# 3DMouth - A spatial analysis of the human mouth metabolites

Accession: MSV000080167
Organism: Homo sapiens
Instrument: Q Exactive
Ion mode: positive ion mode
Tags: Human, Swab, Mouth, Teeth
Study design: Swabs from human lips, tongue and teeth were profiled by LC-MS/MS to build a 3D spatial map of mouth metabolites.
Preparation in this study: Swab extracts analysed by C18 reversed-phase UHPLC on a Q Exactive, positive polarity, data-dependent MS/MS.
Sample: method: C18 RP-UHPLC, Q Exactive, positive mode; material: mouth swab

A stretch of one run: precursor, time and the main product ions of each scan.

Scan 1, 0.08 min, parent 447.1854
high (over 40%): 155.0699 | mid (10 to 40%): 111.0455 125.0243 129.0558 169.0511 173.0830 215.0934 217.1102 447.1848 | low (up to 10%): 79.0285 83.0502 103.0402 151.9693 176.9640 231.0890 403.1663

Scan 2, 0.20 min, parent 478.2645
high (over 40%): 155.0700 433.2071 478.2638 | mid (10 to 40%): 173.0830 217.1086 389.1850 434.2168 | low (up to 10%): 111.0452 150.0426 156.0746 281.7245

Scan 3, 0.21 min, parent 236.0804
high (over 40%): 213.9225 | mid (10 to 40%): 155.0723 163.0300 169.9328 183.9121 201.9257 203.9384 214.0890 219.9331 231.9328 236.0803 | low (up to 10%): 84.9610 87.0454 89.0610 111.0456 173.0833 185.9305 214.9231

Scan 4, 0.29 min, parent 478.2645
high (over 40%): 359.0045 | mid (10 to 40%): 155.0722 214.9632 | low (up to 10%): 112.8970 172.9534 173.0829 196.8808 196.9536 298.9863 316.9977 360.0132 377.0216

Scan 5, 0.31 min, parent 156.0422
high (over 40%): 156.0420 | mid (10 to 40%): 100.0760 110.0715 130.0629 | low (up to 10%): 83.0496 83.0609 95.0608 96.9690 97.0081 106.9922 111.0443 111.0748 112.0526 112.0998 113.0710 115.0994 125.0026 140.0705

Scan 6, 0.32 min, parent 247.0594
high (over 40%): 118.0865 247.0592 | mid (10 to 40%): 112.8960 114.8933 | low (up to 10%): 84.9601 86.0967 88.0399 114.0916 115.0945 124.0869 130.1228 131.1178 132.1020 133.0606 212.8515 224.9323 224.9642 242.9067

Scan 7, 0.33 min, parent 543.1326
high (over 40%): 112.8960 212.8516 543.1317 | mid (10 to 40%): 114.8933 174.8983 201.9338 348.7852 428.7413 446.7495 | low (up to 10%): 196.8808 214.8533 292.8228 310.8332 352.7628 354.7584 370.7730 464.7623 488.6929

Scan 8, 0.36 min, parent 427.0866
high (over 40%): 136.0636 177.0353 201.0069 219.0210 243.0216 261.0279 279.0383 297.0482 307.0330 321.0488 | mid (10 to 40%): 98.9769 130.0516 143.0034 158.9963 161.0146 177.0097 231.0469 298.0574

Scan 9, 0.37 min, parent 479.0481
high (over 40%): 214.9660 359.0047 | mid (10 to 40%): 172.9548 196.9549 301.9992 317.0004 360.0078 377.0161 479.0461 | low (up to 10%): 154.9432 232.9758 256.9764 283.9299 283.9880 298.9879 358.9651 399.9069 419.0324

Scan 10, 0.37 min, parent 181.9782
high (over 40%): 113.9639 159.0131 | mid (10 to 40%): 116.9664 123.0442 130.9819 131.9742 136.0757 144.9974 159.9691 160.0135 165.0544 172.9522 176.9451 | low (up to 10%): 119.0493 141.9586 147.0439 154.9416 156.9975

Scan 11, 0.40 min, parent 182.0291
high (over 40%): 159.0130 | mid (10 to 40%): 113.9639 116.9663 130.9818 131.9741 136.0756 144.9974 160.0134 | low (up to 10%): 119.0493 123.0442 141.9585 147.0438 156.9974 158.0168 159.9691 161.0090 165.0542 172.9522

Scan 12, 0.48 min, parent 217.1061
high (over 40%): 155.0702 217.1052 | mid (10 to 40%): 111.0443 172.9525 173.0808 | low (up to 10%): 83.0497 85.0289 89.0603 101.0601 114.0929 127.0755 129.0547 154.9417 156.0736 174.0842 190.9641 199.0966 200.0461

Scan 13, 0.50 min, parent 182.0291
high (over 40%): 113.9639 131.9742 159.0130 | mid (10 to 40%): 116.9664 130.9819 141.9585 144.9975 159.9690 160.0132 | low (up to 10%): 90.9481 96.0812 123.0918 136.0756 155.9744 156.9975 158.0163 158.9772 161.0089

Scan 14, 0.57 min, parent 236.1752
high (over 40%): 88.0762 207.1365 236.1754 | mid (10 to 40%): 149.0709 155.0702 208.1399 213.9227 | low (up to 10%): 89.0612 148.0870 149.1093 163.0300 169.9348 183.9120 192.1154 201.9227 203.9410 214.0883 231.9335

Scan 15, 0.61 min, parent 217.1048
high (over 40%): 217.1046 | mid (10 to 40%): 111.0443 155.0701 173.0807 | low (up to 10%): 83.0496 89.0602 100.1125 101.0601 101.1169 127.0753 129.0547 156.0735 172.9523 174.0840 190.9644 194.9433 199.0974 200.0429

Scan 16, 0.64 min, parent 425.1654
high (over 40%): 231.0850 | mid (10 to 40%): 217.0693 232.0876 | low (up to 10%): 148.9388 200.0452 214.0622 218.0752 231.0645 337.0243

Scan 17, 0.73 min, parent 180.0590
high (over 40%): 180.0589 | mid (10 to 40%): 130.9836 158.9767 | low (up to 10%): 111.9687 116.9664 121.0665 129.9802 137.0839 138.0679 139.1232 139.9842 142.0414 147.0809 156.9833 163.0502 165.0354 174.9848 176.9823

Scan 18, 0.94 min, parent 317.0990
high (over 40%): 102.0927 216.1266 | mid (10 to 40%): 113.8676 118.9641 123.0931 216.1070 245.0229 293.8643

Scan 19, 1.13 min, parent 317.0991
high (over 40%): 102.0917 216.1230 | mid (10 to 40%): 123.1182 159.0666 176.0942 217.1297 231.0861 293.8628 | low (up to 10%): 76.1024 83.9260 99.0454 110.0208 113.1517 163.1058 217.1103 230.8699 267.8852 308.1223

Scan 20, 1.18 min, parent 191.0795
high (over 40%): 116.9664 139.9821 149.0710 167.9770 | mid (10 to 40%): 101.0602 105.9632 111.0443 133.0648 173.0809 175.0505 175.0867 191.0814 | low (up to 10%): 107.9613 129.0546 154.9711 155.0724 163.0300 168.9801

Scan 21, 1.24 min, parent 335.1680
high (over 40%): 335.1676 | low (up to 10%): 263.0258 285.1767

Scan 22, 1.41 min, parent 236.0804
high (over 40%): 155.0703 213.9224 236.0802 | mid (10 to 40%): 163.0279 169.9326 173.0814 183.9147 201.9258 203.9411 214.0890 231.9332 | low (up to 10%): 84.9610 88.0769 89.0608 149.0724 178.0634 214.9268 219.9368

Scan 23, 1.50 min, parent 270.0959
high (over 40%): 123.0918 270.0958 | mid (10 to 40%): 103.0770 156.1766 | low (up to 10%): 84.9609 89.0607 106.0665 108.0694 149.0725 186.2243 192.9136 210.9227 220.9079 238.9190 248.9025 253.1657 254.1335 266.9151

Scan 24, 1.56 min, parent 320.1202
high (over 40%): 214.0616 232.0736 261.1331 303.0996 | mid (10 to 40%): 82.0422 84.9613 129.0534 155.0716 173.0821 207.0576 215.0910 233.0734 273.1335 289.1292

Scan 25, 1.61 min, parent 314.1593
high (over 40%): 123.0918 | mid (10 to 40%): 102.0917 149.0708 | low (up to 10%): 81.0713 87.0455 89.0602 103.0393 103.0769 106.0654 108.0697 123.1183 124.0954 133.0877 150.0743 166.0974 192.0767 271.1548 314.1603

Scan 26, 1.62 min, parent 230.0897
high (over 40%): 84.9603 192.9136 208.9605 210.9243 214.0621 | mid (10 to 40%): 77.9133 83.0504 99.0443 111.0458 113.9648 125.0607 129.0559 155.0721 185.1855 192.8969 | low (up to 10%): 80.9276

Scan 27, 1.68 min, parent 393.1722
high (over 40%): 393.1729 | mid (10 to 40%): 149.0253 150.0288 | low (up to 10%): 82.0738 101.0614 140.0698 151.0307 167.0351

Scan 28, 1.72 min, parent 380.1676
high (over 40%): 92.0777 101.0808 202.1054 363.1465

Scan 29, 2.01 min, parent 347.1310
high (over 40%): 347.1308 | low (up to 10%): 88.0770 111.0449 114.0926 136.0637 155.0715 215.0559 231.0860 245.1032 259.0835 303.1071

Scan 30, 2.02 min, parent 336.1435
high (over 40%): 214.0622 | mid (10 to 40%): 87.0454 92.8777 99.0454 108.9720 126.0927 319.1221

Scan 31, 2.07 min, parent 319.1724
high (over 40%): 319.1722 | low (up to 10%): 303.0949

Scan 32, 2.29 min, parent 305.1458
high (over 40%): 155.0724 | mid (10 to 40%): 88.0399 100.0761 101.0804 111.0458 156.0762 | low (up to 10%): 83.0505 87.0452 99.0450 129.9855 145.0747 173.0828 192.0790 205.1001 217.1108 225.0497 263.9091 274.8071

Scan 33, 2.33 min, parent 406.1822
high (over 40%): 251.0800 319.1168 361.1167 | mid (10 to 40%): 155.0723 163.0299 173.0831 273.0638 320.1248 389.1798 | low (up to 10%): 111.0454 145.0191 181.0406 207.0562 217.1099 255.0558 291.0779 317.0963 390.1920

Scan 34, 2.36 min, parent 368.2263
high (over 40%): 151.0886 239.0887 | mid (10 to 40%): 152.0920 217.1071 240.0962 293.0698 | low (up to 10%): 87.0454 89.0610 101.0606 103.0404 103.0768 117.0561 133.0871 149.0724 155.0721 173.0829 218.1127 275.0648

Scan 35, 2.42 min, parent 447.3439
high (over 40%): 301.0591 | mid (10 to 40%): 89.0612 103.0757 302.0684 319.0695 | low (up to 10%): 89.0560 133.0867 147.1027 149.0731 151.0885 155.0719 170.0344 193.0988 229.0412 273.0692 320.0786 337.9269 385.2507

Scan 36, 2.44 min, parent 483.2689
high (over 40%): 167.0815 | mid (10 to 40%): 83.0861 149.0710 168.0850 249.1595 | low (up to 10%): 84.0894 101.0964 121.0762 123.0918 124.0758 150.0745 179.0815 193.0970 250.1629 267.1697

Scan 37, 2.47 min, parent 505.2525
high (over 40%): 239.0887 | mid (10 to 40%): 240.0922 289.1518 309.0408 | low (up to 10%): 89.0602 133.0878 145.0737 182.1923 189.0656 289.1221 290.1556 291.0309 309.0083

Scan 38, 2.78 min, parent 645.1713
high (over 40%): 163.0276 191.0225 365.0652 | mid (10 to 40%): 181.0381 209.0330 366.0685 383.0757 | low (up to 10%): 84.9600 100.9914 119.0017 137.0120 145.0169 164.0312 192.0260 367.0675 384.0785

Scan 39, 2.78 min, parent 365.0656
high (over 40%): 163.0276 191.0225 | mid (10 to 40%): 119.0017 145.0169 181.0382 209.0331 365.0650 | low (up to 10%): 84.9601 89.0602 100.9913 102.9706 123.0917 137.0121 155.0702 164.0311 182.0419 192.0260 210.0368

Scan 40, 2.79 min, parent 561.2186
high (over 40%): 107.0705 219.0762 237.0867 281.1128 | mid (10 to 40%): 89.0602 193.0970 220.0795 | low (up to 10%): 90.0633 103.0757 108.0738 121.0760 147.0551 149.0709 175.0501 193.0606 194.1006 238.0900 282.1161

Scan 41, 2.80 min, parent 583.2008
high (over 40%): 303.0946 | mid (10 to 40%): 304.0978 | low (up to 10%): 193.0970 305.0997

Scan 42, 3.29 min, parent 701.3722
high (over 40%): 701.3711 | low (up to 10%): 393.0999

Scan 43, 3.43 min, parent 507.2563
high (over 40%): 507.2563 | low (up to 10%): 506.2566

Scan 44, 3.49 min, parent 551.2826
high (over 40%): 551.2827 | low (up to 10%): 282.1222

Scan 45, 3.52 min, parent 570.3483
high (over 40%): 155.0701 173.0807 | mid (10 to 40%): 89.0601 99.0444 111.0443 133.0858 156.0734 217.1068 261.1329 305.1592 570.3475 | low (up to 10%): 83.0497 129.0547 137.0597 174.0841 218.1102 262.1361 525.2903

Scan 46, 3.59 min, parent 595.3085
high (over 40%): 595.3088 | low (up to 10%): 594.3069

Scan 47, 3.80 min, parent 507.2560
high (over 40%): 507.2560 | low (up to 10%): 155.0703

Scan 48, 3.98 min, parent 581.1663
high (over 40%): 251.0798 361.1165 | mid (10 to 40%): 163.0276 252.0831 273.0641 362.1199 581.1661 | low (up to 10%): 145.0167 155.0701 173.0807 181.0382 207.0538 217.1068 255.0536 259.1072 274.0675 291.0746 317.0902

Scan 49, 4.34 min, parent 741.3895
high (over 40%): 155.0701 | mid (10 to 40%): 89.0601 111.0443 133.0859 173.0807 217.1068 261.1328 | low (up to 10%): 83.0497 101.0600 109.0650 127.0754 129.0546 137.0596 156.0735 199.0963 389.1799 433.2064 477.2328

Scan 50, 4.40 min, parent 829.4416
high (over 40%): 155.0701 | mid (10 to 40%): 89.0602 111.0443 133.0859 173.0807 217.1068 261.1329 | low (up to 10%): 83.0497 87.0445 127.0753 129.0546 137.0596 156.0735 181.0857 199.0962 389.1801 433.2064 477.2323

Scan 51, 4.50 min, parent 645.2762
high (over 40%): 149.0709 155.0701 193.0970 217.1068 219.0761 365.1702 | mid (10 to 40%): 89.0601 107.0705 111.0443 173.0808 220.0794 241.0968 259.1074 281.1129 366.1734 | low (up to 10%): 156.0734 175.0863 645.2752

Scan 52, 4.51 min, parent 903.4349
high (over 40%): 155.0701 | mid (10 to 40%): 111.0443 149.0709 173.0807 193.0970 217.1068 259.1074 261.1330 365.1700 433.2066 | low (up to 10%): 83.0497 129.0546 156.0757 175.0500 213.1020 231.1163 303.1334 649.3069

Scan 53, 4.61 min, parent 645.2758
high (over 40%): 149.0708 155.0700 193.0969 217.1067 219.0761 365.1700 | mid (10 to 40%): 89.0601 107.0705 111.0442 173.0807 175.0863 213.1019 220.0794 259.1073 281.1126 323.1133 366.1732 | low (up to 10%): 241.0965

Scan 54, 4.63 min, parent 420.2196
high (over 40%): 111.0443 155.0701 156.0735 157.0750 173.0807 174.0841 175.0856 | mid (10 to 40%): 83.0496 101.0600 112.0476 129.0546 130.0580 217.1068 218.1102 219.1118 347.1592 420.2196 | low (up to 10%): 348.1621

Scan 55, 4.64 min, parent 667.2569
high (over 40%): 667.2578 | mid (10 to 40%): 155.0701 217.1067 219.0761 | low (up to 10%): 83.0496 89.0602 103.0757 111.0443 133.0861 147.1015 173.0808 225.0424 261.1331 281.1125 389.1797 433.2061 477.2314 493.2134

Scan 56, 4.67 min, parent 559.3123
high (over 40%): 167.0813 | mid (10 to 40%): 123.0917 149.0708 359.1344 | low (up to 10%): 83.0860 89.0601 103.0757 124.0954 150.0745 155.0700 168.0849 249.1596 315.1445 316.1477 341.1240 360.1374 441.2126 442.2155

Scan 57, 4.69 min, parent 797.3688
high (over 40%): 155.0701 | mid (10 to 40%): 111.0443 156.0735 173.0808 193.0970 217.1069 231.1126 259.1074 303.1336 797.3691 | low (up to 10%): 83.0497 149.0708 175.0502 213.1020 241.0969 260.1108 433.2062 475.2065

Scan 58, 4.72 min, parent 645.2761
high (over 40%): 149.0709 155.0701 173.0807 193.0970 217.1068 219.0761 259.1074 365.1702 | mid (10 to 40%): 89.0602 107.0705 111.0443 175.0501 175.0863 213.1019 220.0794 261.1332 281.1128 323.1134

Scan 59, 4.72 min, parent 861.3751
high (over 40%): 155.0701 217.1068 219.0762 | mid (10 to 40%): 111.0443 149.0708 173.0807 193.0969 213.1021 259.1074 261.1332 365.1698 433.2062 861.3718 | low (up to 10%): 107.0705 156.0734 175.0502 175.0866 323.1137

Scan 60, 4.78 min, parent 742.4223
high (over 40%): 155.0701 173.0807 | mid (10 to 40%): 89.0602 101.0601 111.0442 129.0546 133.0858 217.1068 227.1275 261.1330 | low (up to 10%): 83.0496 137.0594 156.0736 174.0841 373.1851 417.2115 433.2066 461.2373

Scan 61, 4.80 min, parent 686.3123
high (over 40%): 155.0700 173.0807 217.1067 219.0761 | mid (10 to 40%): 111.0442 261.1328 281.1127 389.1798 433.2062 435.1747 669.2854 | low (up to 10%): 156.0734 220.0793 237.0865 263.1023 325.1390 477.2323 670.2886

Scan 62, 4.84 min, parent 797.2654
high (over 40%): 251.0798 361.1165 | mid (10 to 40%): 273.0641 362.1199 471.1533 | low (up to 10%): 145.0163 155.0701 163.0276 181.0386 207.0540 217.1071 252.0832 255.0534 274.0668 291.0747 317.0902 472.1566 577.2160

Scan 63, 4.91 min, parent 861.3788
high (over 40%): 149.0708 155.0701 219.0761 | mid (10 to 40%): 111.0442 173.0807 193.0970 213.1018 217.1068 259.1073 365.1701 433.2062 | low (up to 10%): 107.0705 156.0734 175.0500 175.0865 261.1328 303.1333 323.1129

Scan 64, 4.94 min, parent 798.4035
high (over 40%): 155.0701 | mid (10 to 40%): 111.0442 156.0734 173.0807 217.1068 259.1074 | low (up to 10%): 83.0496 89.0602 127.0754 129.0546 193.0971 199.0963 260.1106 261.1333 389.1803 433.2063 781.3832 782.3875

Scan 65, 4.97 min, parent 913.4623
high (over 40%): 155.0701 | mid (10 to 40%): 89.0601 111.0443 173.0807 217.1067 | low (up to 10%): 83.0496 109.0650 127.0754 129.0546 133.0859 137.0596 156.0733 174.0839 181.0855 199.0962 261.1328 389.1799 433.2063

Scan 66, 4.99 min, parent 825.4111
high (over 40%): 155.0701 | mid (10 to 40%): 111.0442 173.0807 217.1068 | low (up to 10%): 83.0496 89.0601 101.0600 127.0754 129.0546 133.0858 137.0596 156.0734 174.0840 199.0962 218.1102 261.1328 389.1800 433.2064

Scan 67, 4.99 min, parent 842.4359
high (over 40%): 155.0701 | mid (10 to 40%): 89.0601 111.0442 173.0807 217.1067 | low (up to 10%): 83.0496 127.0754 133.0858 137.0596 156.0734 199.0963 261.1327 389.1796 433.2064 649.3053 693.3307 825.4099 826.4136

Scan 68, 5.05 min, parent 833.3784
high (over 40%): 111.0443 155.0701 | mid (10 to 40%): 129.0547 173.0807 217.1068 229.1068 833.3768 | low (up to 10%): 83.0496 101.0600 123.0805 127.0753 156.0735 174.0842 175.0748 185.0805 218.1100 389.1800 433.2064

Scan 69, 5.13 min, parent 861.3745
high (over 40%): 155.0701 219.0761 | mid (10 to 40%): 111.0443 149.0708 173.0808 193.0970 217.1068 259.1073 365.1701 433.2063 | low (up to 10%): 107.0705 156.0734 175.0865 231.1125 241.0967 261.1331 281.1131 303.1335

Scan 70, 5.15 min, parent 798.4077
high (over 40%): 155.0701 | mid (10 to 40%): 111.0443 173.0807 217.1068 261.1328 433.2064 693.3320 | low (up to 10%): 83.0497 89.0601 127.0754 129.0546 137.0595 156.0757 199.0963 389.1804 477.2340 649.3063 694.3359

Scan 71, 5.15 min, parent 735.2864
high (over 40%): 113.0599 155.0701 735.2925 | mid (10 to 40%): 111.0456 173.0807 217.1068 | low (up to 10%): 83.0497 89.0603 103.0758 129.0552 149.0730 156.0760 251.0841 261.1329 329.1594 389.1799 410.1775 433.2055

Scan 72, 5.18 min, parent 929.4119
high (over 40%): 155.0701 219.0761 | mid (10 to 40%): 111.0442 173.0807 217.1068 433.2062 | low (up to 10%): 83.0496 107.0705 127.0754 129.0546 156.0733 218.1100 220.0793 261.1328 281.1125 325.1387 389.1800 649.3053

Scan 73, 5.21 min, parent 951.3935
high (over 40%): 951.3932 | low (up to 10%): 155.0726 219.0797 907.4073 908.4235

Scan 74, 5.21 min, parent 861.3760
high (over 40%): 149.0708 155.0701 217.1068 219.0761 | mid (10 to 40%): 111.0442 173.0807 193.0969 213.1019 259.1073 323.1132 365.1701 433.2062 | low (up to 10%): 107.0705 156.0734 175.0501 175.0865 261.1329 303.1332
